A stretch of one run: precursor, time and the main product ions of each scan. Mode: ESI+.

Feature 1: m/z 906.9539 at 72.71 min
{605.6843, 999}, {607.6870, 451}, {633.6973, 272},
{577.6169, 179}, {635.7218, 175}, {579.6845, 162},
{890.0046, 146}, {889.0865, 102}, {606.6709, 91},
{661.8301, 71}, {551.6013, 55}, {604.7949, 51},
{521.5683, 41}

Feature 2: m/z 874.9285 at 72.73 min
{184.0726, 999}, {185.0761, 177}, {186.0768, 61},
{856.9147, 48}

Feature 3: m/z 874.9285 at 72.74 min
{840.0424, 999}, {858.0365, 427}, {857.1300, 392},
{575.5822, 173}, {601.6793, 104}, {822.0360, 103},
{577.6196, 85}, {856.3785, 84}, {839.1113, 77},
{603.6638, 74}, {801.0891, 66}, {689.7814, 63},
{550.7161, 58}

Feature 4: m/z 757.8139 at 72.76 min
{739.9371, 999}, {503.1868, 166}, {281.1069, 129},
{389.2193, 127}, {645.9184, 121}, {561.6340, 118},
{687.8905, 115}, {519.6343, 107}, {631.8177, 106},
{505.6841, 103}, {589.7691, 102}, {617.7972, 102},
{603.7572, 100}, {673.9440, 98}, {516.6753, 93},
{547.6790, 91}, {659.8268, 87}, {429.1076, 86},
{533.7817, 84}, {575.7147, 80}, {463.6672, 79},
{740.9249, 65}, {739.0305, 64}, {393.4776, 63},
{379.4608, 60}, {640.9326, 53}, {701.9640, 53},
{351.4353, 53}

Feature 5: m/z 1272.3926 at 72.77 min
{637.7031, 999}, {638.7064, 491}, {636.6989, 485}

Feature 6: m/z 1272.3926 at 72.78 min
{637.8439, 999}, {636.8669, 504}, {638.8029, 498}

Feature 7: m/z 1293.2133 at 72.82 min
{1276.4999, 999}, {1234.4685, 512}, {1041.9333, 432},
{1043.0801, 403}, {667.6460, 358}, {1248.4019, 242},
{998.1531, 199}, {711.7236, 199}, {709.7614, 196},
{1083.0680, 187}, {1262.3300, 167}, {1019.8019, 157},
{1182.4220, 140}, {681.6712, 135}, {1048.3010, 131},
{1084.9037, 126}, {1052.3174, 121}, {1264.1245, 116},
{914.1960, 115}, {813.8386, 107}, {752.1135, 103},
{1126.0532, 101}, {1082.0330, 95}, {1041.1982, 93},
{1040.1080, 90}, {713.1255, 89}, {516.4099, 89},
{1229.5593, 88}

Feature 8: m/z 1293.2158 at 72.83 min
{1275.4624, 999}, {680.7510, 358}, {1041.9962, 331},
{666.6830, 287}, {1235.5300, 285}, {1257.4169, 251},
{681.7373, 241}, {1233.5206, 214}, {682.7053, 191},
{708.9938, 190}, {709.7651, 190}, {1249.9019, 181},
{706.8412, 136}, {1248.0240, 129}, {1234.6556, 125},
{1091.2483, 124}, {829.7517, 124}, {1105.2664, 124},
{932.0956, 115}, {1135.2731, 113}, {654.8615, 110},
{639.7081, 106}, {1236.6991, 101}, {686.8559, 100},
{616.8979, 98}, {1025.6649, 94}, {626.7164, 93},
{1207.5198, 92}

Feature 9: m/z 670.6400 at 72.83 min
{553.7347, 999}, {652.6993, 457}, {370.3823, 323},
{371.4592, 282}, {653.6351, 259}, {552.6846, 229},
{369.4063, 130}, {414.3566, 111}, {612.2523, 72},
{539.7628, 65}, {525.8234, 55}, {635.0370, 53},
{346.4101, 50}, {296.3081, 50}, {554.7270, 42},
{610.6045, 41}

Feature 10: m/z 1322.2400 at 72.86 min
{695.7533, 999}, {694.7347, 865}, {1304.5796, 686},
{709.8338, 596}, {1262.5291, 551}, {736.6359, 395},
{738.7310, 332}, {723.9469, 309}, {1263.5115, 220},
{1264.7155, 218}, {1303.8021, 183}, {1276.5645, 153},
{1054.2814, 147}, {1241.4139, 145}, {588.6542, 137},
{1010.2986, 135}, {604.5175, 131}, {975.4500, 129},
{669.8358, 125}, {704.7719, 123}, {606.2418, 122},
{579.4568, 112}, {1070.3540, 112}, {1068.8217, 111},
{727.7163, 108}, {686.7283, 107}, {1292.4664, 106},
{844.0564, 96}

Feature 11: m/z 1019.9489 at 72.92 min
{369.4040, 999}, {651.6992, 588}, {737.8156, 427},
{689.8353, 247}, {1002.1393, 236}, {731.7964, 230},
{649.8011, 193}, {697.8596, 141}, {743.7943, 141},
{723.8645, 124}, {703.7753, 121}, {663.6836, 102},
{811.8704, 96}, {717.8707, 95}, {677.8166, 77},
{964.0221, 73}, {363.3619, 70}, {757.7593, 69},
{799.9514, 64}, {691.8452, 54}, {825.9083, 50},
{745.7869, 50}, {623.7002, 49}, {635.7689, 49},
{621.6405, 45}, {655.7876, 43}, {595.7183, 40}

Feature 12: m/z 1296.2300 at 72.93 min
{1278.5662, 999}, {1236.6417, 502}, {693.7789, 345},
{1220.4044, 336}, {695.8108, 328}, {735.8367, 319},
{737.9418, 278}, {1264.3666, 269}, {1279.7129, 268},
{986.1532, 266}, {1045.1215, 251}, {1277.7917, 228},
{1086.8063, 213}, {709.8654, 201}, {1260.6189, 191},
{694.8751, 183}, {1042.8030, 173}, {736.8687, 172},
{666.7341, 168}, {1280.3645, 163}, {957.7982, 163},
{1238.3131, 159}, {696.9163, 152}, {713.8193, 149},
{1171.2861, 139}, {708.7793, 138}, {1266.4041, 138},
{660.5452, 137}

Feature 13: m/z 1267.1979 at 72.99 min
{1249.4866, 999}, {680.9507, 219}, {666.7855, 216},
{1207.0243, 208}, {1231.4723, 192}, {1209.3823, 180},
{639.7753, 162}, {873.0802, 136}, {638.7466, 132},
{1193.6659, 118}, {1148.4037, 114}, {668.7754, 111},
{706.8651, 110}, {775.0081, 109}, {1223.7800, 98},
{1232.2260, 96}, {1166.2828, 95}, {1221.4312, 94},
{640.5865, 89}, {1062.8870, 89}, {1179.5944, 88},
{709.8806, 87}, {678.7778, 86}, {877.1158, 78},
{604.8350, 77}, {1213.4337, 77}, {1069.2444, 77},
{1250.3768, 77}

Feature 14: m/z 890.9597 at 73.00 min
{874.0588, 999}, {856.1110, 542}, {873.1207, 458},
{591.7258, 157}, {838.1283, 127}, {872.2860, 80},
{855.4091, 65}, {605.7811, 57}, {617.7349, 56},
{816.0176, 52}, {603.6301, 50}, {589.6996, 47},
{606.7423, 45}, {828.0853, 45}, {858.9297, 42},
{623.8094, 41}

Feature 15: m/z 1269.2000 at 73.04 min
{680.7766, 999}, {1251.4631, 740}, {708.7849, 650},
{1223.5629, 277}, {694.6045, 274}, {1209.4381, 271},
{666.7379, 248}, {692.6344, 222}, {1221.1044, 182},
{1237.4181, 156}, {1252.2943, 147}, {562.6843, 142},
{1029.0466, 129}, {1213.4597, 113}, {695.9175, 107},
{1235.5387, 104}, {1197.7666, 99}, {946.0857, 97},
{1138.3236, 93}, {1105.5845, 91}, {1191.7528, 83},
{1252.9669, 82}, {682.7894, 80}, {1025.3475, 80},
{851.0701, 80}, {909.3206, 78}, {1211.0701, 77},
{686.6817, 76}

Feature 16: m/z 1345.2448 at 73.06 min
{736.7866, 999}, {1327.5359, 416}, {734.7982, 334},
{708.8031, 192}, {738.7614, 117}, {762.8309, 111},
{737.7113, 110}, {709.6718, 102}, {768.8970, 97},
{1285.3722, 88}, {722.8242, 79}, {1326.7892, 72},
{766.8890, 72}, {740.7335, 68}, {739.7389, 67},
{710.6929, 61}, {764.8796, 61}, {821.1302, 59},
{1007.2688, 57}, {678.6187, 55}, {1199.4387, 53},
{768.0233, 48}

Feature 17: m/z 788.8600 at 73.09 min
{184.0726, 999}, {788.8534, 216}

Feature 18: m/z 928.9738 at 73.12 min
{913.0549, 999}, {912.1123, 932}, {894.0114, 168},
{911.3795, 142}, {895.1471, 132}, {870.0541, 97},
{630.7032, 67}, {874.0406, 57}, {871.9686, 57},
{884.0421, 50}, {898.1473, 40}

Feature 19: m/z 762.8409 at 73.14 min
{184.0727, 999}, {762.8456, 470}, {185.0762, 143},
{506.5640, 110}, {300.3252, 81}, {744.8304, 66},
{534.5953, 56}, {186.0770, 53}, {124.9995, 48},
{356.3868, 44}

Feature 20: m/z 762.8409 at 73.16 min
{745.8755, 999}, {744.8470, 877}, {184.0146, 628},
{577.5253, 267}, {300.2928, 198}, {356.3691, 187},
{506.6746, 126}, {702.7556, 110}, {716.9269, 92},
{184.9914, 92}, {730.9862, 91}, {338.3629, 87},
{608.7812, 82}, {378.3743, 76}, {727.8867, 71},
{726.8771, 70}, {728.8522, 64}, {507.5417, 62},
{706.8740, 58}, {690.9207, 55}, {524.7246, 55},
{185.9020, 49}, {534.7673, 49}, {590.7438, 46},
{282.2474, 43}, {704.6646, 42}

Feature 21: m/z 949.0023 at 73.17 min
{647.7441, 999}, {649.7384, 799}, {675.7297, 743},
{677.7661, 371}, {932.0316, 248}, {661.7276, 240},
{551.6012, 237}, {563.5938, 190}, {931.1284, 176},
{689.7714, 174}, {663.7653, 166}, {577.6450, 150},
{565.6192, 134}, {549.6097, 129}, {703.7931, 102},
{914.0751, 96}, {579.6384, 92}, {591.7031, 74},
{648.8044, 64}, {537.6328, 63}, {633.7000, 58},
{619.7539, 44}, {635.7544, 43}, {605.6721, 42}

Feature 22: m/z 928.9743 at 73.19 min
{912.0800, 999}, {911.1309, 659}, {894.1158, 156},
{910.2646, 82}, {873.1084, 77}, {869.1500, 63},
{893.1809, 60}, {627.7803, 50}, {629.7546, 46},
{604.8107, 46}, {897.0635, 44}

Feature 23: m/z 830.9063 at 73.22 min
{813.0356, 999}, {814.0233, 810}, {796.0177, 378},
{732.9503, 297}, {689.8629, 225}, {184.0575, 159},
{789.0687, 130}, {795.0778, 124}, {799.0637, 115},
{773.0360, 110}, {574.6829, 92}, {775.0643, 87},
{812.3313, 84}, {770.9808, 80}, {746.9093, 71},
{562.7310, 65}, {522.6783, 61}, {193.2221, 54},
{546.7391, 50}, {494.6691, 49}, {592.7885, 46},
{781.0609, 46}, {796.9746, 45}, {705.0671, 44},
{550.9152, 44}, {506.6904, 41}

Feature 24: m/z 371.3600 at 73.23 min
{245.2474, 999}, {244.2400, 708}, {261.2862, 625},
{259.2603, 607}, {260.2801, 536}, {234.2119, 475},
{275.3200, 466}, {217.2443, 458}, {204.2590, 427},
{288.2777, 390}, {258.2308, 388}, {274.3270, 371},
{148.1154, 339}, {235.2095, 338}, {162.1389, 337},
{149.1077, 333}, {189.1956, 331}, {203.2443, 327},
{287.3228, 303}, {163.0984, 302}, {230.1742, 295},
{135.1749, 294}, {136.1284, 292}, {207.2604, 256},
{190.1624, 246}, {219.2130, 235}, {165.1785, 234},
{177.0888, 232}

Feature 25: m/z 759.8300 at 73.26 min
{741.9458, 999}, {504.2326, 322}, {281.0998, 261},
{184.0416, 229}, {505.3665, 201}, {731.9526, 200},
{365.4458, 191}, {731.1227, 174}, {715.9436, 170},
{430.1464, 162}, {282.0858, 154}, {429.1826, 149},
{503.1155, 148}, {730.0035, 144}, {723.9762, 132},
{741.2214, 128}, {742.9789, 126}, {728.0151, 104},
{699.9144, 102}, {308.3641, 97}, {729.0696, 93},
{714.9038, 79}, {391.3244, 74}, {702.0020, 69},
{726.0330, 67}, {431.2280, 62}, {283.1232, 58},
{462.7045, 50}

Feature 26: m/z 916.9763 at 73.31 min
{882.0427, 999}, {899.1592, 342}, {900.1112, 279},
{864.0834, 113}, {898.1979, 59}, {843.1183, 50},
{883.0553, 42}

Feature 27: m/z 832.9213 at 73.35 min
{816.0201, 999}, {815.0197, 955}, {576.7136, 136},
{798.0673, 127}, {355.0920, 109}, {520.7512, 98},
{590.7758, 80}, {735.0203, 51}

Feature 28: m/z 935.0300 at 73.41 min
{917.1504, 999}, {899.1857, 110}, {900.1450, 99},
{918.0750, 72}, {661.7515, 68}, {916.1633, 45},
{633.7177, 42}

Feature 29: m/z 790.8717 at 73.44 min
{774.0294, 999}, {773.0757, 396}, {605.6308, 243},
{534.8137, 116}, {772.3790, 87}, {356.4012, 60},
{300.3049, 54}, {535.7513, 52}, {184.0681, 46},
{649.6823, 44}

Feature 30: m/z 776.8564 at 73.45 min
{759.9639, 999}, {759.0945, 328}, {300.3594, 226},
{272.3195, 90}, {758.4033, 73}, {356.4390, 71},
{409.4373, 71}, {392.3594, 46}

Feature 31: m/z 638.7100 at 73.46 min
{619.9509, 999}, {620.9586, 118}

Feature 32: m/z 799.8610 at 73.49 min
{781.9604, 999}, {782.8335, 168}, {547.6843, 142},
{673.8256, 136}, {715.9351, 118}, {589.6927, 115},
{533.6883, 107}, {631.8280, 105}, {519.6868, 104},
{505.7382, 100}, {645.8591, 96}, {491.5832, 94},
{575.8059, 90}, {617.8108, 79}, {561.7542, 79},
{729.9686, 77}, {559.7419, 74}, {603.7545, 71},
{393.4617, 69}, {701.8882, 68}, {659.9940, 68},
{687.9204, 66}, {744.0042, 53}, {370.4170, 50},
{517.7187, 47}, {531.6566, 46}, {725.7836, 46},
{351.4251, 42}

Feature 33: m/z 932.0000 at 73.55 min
{915.1000, 999}, {914.1636, 577}, {897.1515, 484},
{913.2411, 149}, {632.6971, 94}, {896.5223, 92},
{879.1232, 55}, {604.7020, 55}, {898.0179, 54},
{660.7805, 51}, {631.6860, 48}, {603.8133, 48},
{872.0768, 44}, {900.0931, 42}

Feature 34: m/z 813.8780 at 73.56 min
{795.9856, 999}, {184.0790, 146}, {743.9563, 138},
{715.9098, 130}, {631.8846, 128}, {673.9352, 121},
{758.0541, 118}, {575.7786, 114}, {687.9032, 112},
{729.9380, 111}, {659.9160, 110}, {561.7268, 109},
{603.8537, 102}, {645.9177, 101}, {589.7875, 98},
{617.7521, 96}, {701.8821, 94}, {547.7733, 85},
{519.7733, 84}, {533.7616, 80}, {435.5185, 71},
{756.0297, 59}, {491.7055, 59}, {545.7186, 50},
{393.4692, 50}, {796.8477, 48}, {559.7841, 42},
{739.9813, 41}

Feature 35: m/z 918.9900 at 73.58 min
{884.1047, 999}, {902.1362, 810}, {901.1603, 277},
{866.1038, 127}, {883.2074, 62}, {900.3376, 59},
{595.8192, 50}

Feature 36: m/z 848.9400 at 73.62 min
{848.9406, 999}, {591.6622, 117}, {829.9280, 78},
{535.5991, 59}, {592.6655, 46}, {830.9319, 43},
{590.6591, 40}, {534.5960, 28}, {536.6030, 20},
{563.6299, 9}, {595.6572, 8}, {847.3954, 8},
{577.6458, 7}, {831.9265, 7}

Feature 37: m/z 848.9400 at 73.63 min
{830.3131, 999}, {591.9729, 382}, {535.8889, 167},
{590.9774, 150}, {534.8971, 91}, {831.2924, 47}

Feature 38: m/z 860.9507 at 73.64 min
{844.0546, 999}, {843.1844, 304}, {842.4987, 187},
{650.8633, 53}

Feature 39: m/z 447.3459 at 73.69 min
{289.1914, 999}, {141.1292, 638}, {307.1832, 331},
{85.0772, 121}, {99.0881, 120}, {288.3438, 114},
{429.3904, 54}, {149.0419, 53}

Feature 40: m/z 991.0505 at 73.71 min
{115.0752, 999}, {973.0050, 872}, {109.1007, 756},
{123.1165, 610}, {95.0852, 567}, {97.1008, 538},
{689.6509, 419}, {204.0996, 415}, {191.1794, 411},
{811.6872, 375}, {844.8423, 342}, {251.8909, 328}

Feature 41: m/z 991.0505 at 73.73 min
{973.0818, 999}, {689.7115, 681}, {717.8705, 469},
{691.8657, 456}, {690.7576, 395}, {974.0699, 346},
{579.6256, 315}, {692.7767, 230}, {719.8751, 225},
{605.8275, 219}, {718.7883, 201}, {577.7312, 194},
{576.6714, 186}, {956.1685, 184}, {935.0437, 165},
{693.7431, 143}, {716.8585, 143}, {931.0331, 131},
{635.7740, 127}, {926.1371, 127}, {954.9944, 116},
{592.7808, 110}, {604.6561, 104}, {903.1586, 88},
{664.0028, 82}, {578.7014, 81}, {661.8560, 80},
{575.7285, 78}

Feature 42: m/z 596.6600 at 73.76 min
{357.4204, 999}, {358.4056, 726}, {356.4317, 340},
{578.6342, 64}, {549.7735, 49}, {550.7027, 49}

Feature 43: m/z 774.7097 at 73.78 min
{184.0729, 999}, {435.4761, 47}, {109.1010, 47},
{492.5497, 46}, {123.1168, 40}

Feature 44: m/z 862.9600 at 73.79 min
{862.9711, 999}, {184.0727, 260}, {171.1122, 174},
{844.9341, 83}, {203.1380, 81}, {311.2921, 58},
{338.3724, 50}, {124.1118, 47}, {764.7872, 44},
{578.5664, 43}, {318.9416, 42}, {370.3617, 41},
{123.1156, 41}, {629.7018, 38}, {789.3447, 38},
{243.7232, 37}, {367.3969, 36}, {260.7698, 34},
{739.4279, 32}, {153.0003, 30}, {210.8330, 30},
{221.7652, 28}

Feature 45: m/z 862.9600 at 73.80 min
{846.0502, 999}, {845.2114, 472}, {844.2845, 163},
{356.3565, 65}, {563.7371, 52}

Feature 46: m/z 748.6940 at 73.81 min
{184.0726, 999}, {385.2720, 65}, {300.3258, 41},
{185.0755, 41}

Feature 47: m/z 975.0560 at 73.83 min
{958.1516, 999}, {940.1774, 750}, {957.1956, 462},
{922.2180, 199}, {956.3838, 118}, {561.6151, 106},
{939.2183, 82}, {675.7144, 72}, {915.0868, 53},
{917.0680, 51}, {912.1954, 42}, {619.9114, 42}

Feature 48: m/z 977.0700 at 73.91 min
{959.1863, 999}, {942.1154, 115}, {941.1619, 114},
{960.0940, 72}, {958.2954, 61}, {703.8560, 50},
{677.7590, 47}

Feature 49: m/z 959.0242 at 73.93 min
{924.1464, 999}, {942.1233, 300}, {941.1997, 203},
{906.0979, 119}, {940.2212, 50}, {923.2937, 42}

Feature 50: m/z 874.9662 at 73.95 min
{874.9660, 999}, {184.0726, 242}, {185.0759, 36},
{856.9496, 31}, {562.6246, 21}, {590.6605, 20},
{618.6918, 19}, {123.1166, 16}, {566.6233, 11},
{109.1005, 11}, {111.1170, 10}

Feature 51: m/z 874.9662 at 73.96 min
{858.1002, 999}, {857.1743, 480}, {575.6771, 139},
{840.1372, 79}, {856.1904, 74}, {601.7560, 71},
{689.7970, 64}, {577.6668, 59}, {839.0913, 45},
{562.7477, 41}

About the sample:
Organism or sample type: Homo sapiens
Mass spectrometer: LTQ Orbitrap Velos
Preparation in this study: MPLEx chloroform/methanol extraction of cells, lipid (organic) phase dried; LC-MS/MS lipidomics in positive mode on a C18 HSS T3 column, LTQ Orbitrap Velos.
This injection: treatment: mock infection (control); time: 48 h; material: primary lung fibroblasts; method: lipidomics LC-MS/MS, HSST3 column, positive mode
Study: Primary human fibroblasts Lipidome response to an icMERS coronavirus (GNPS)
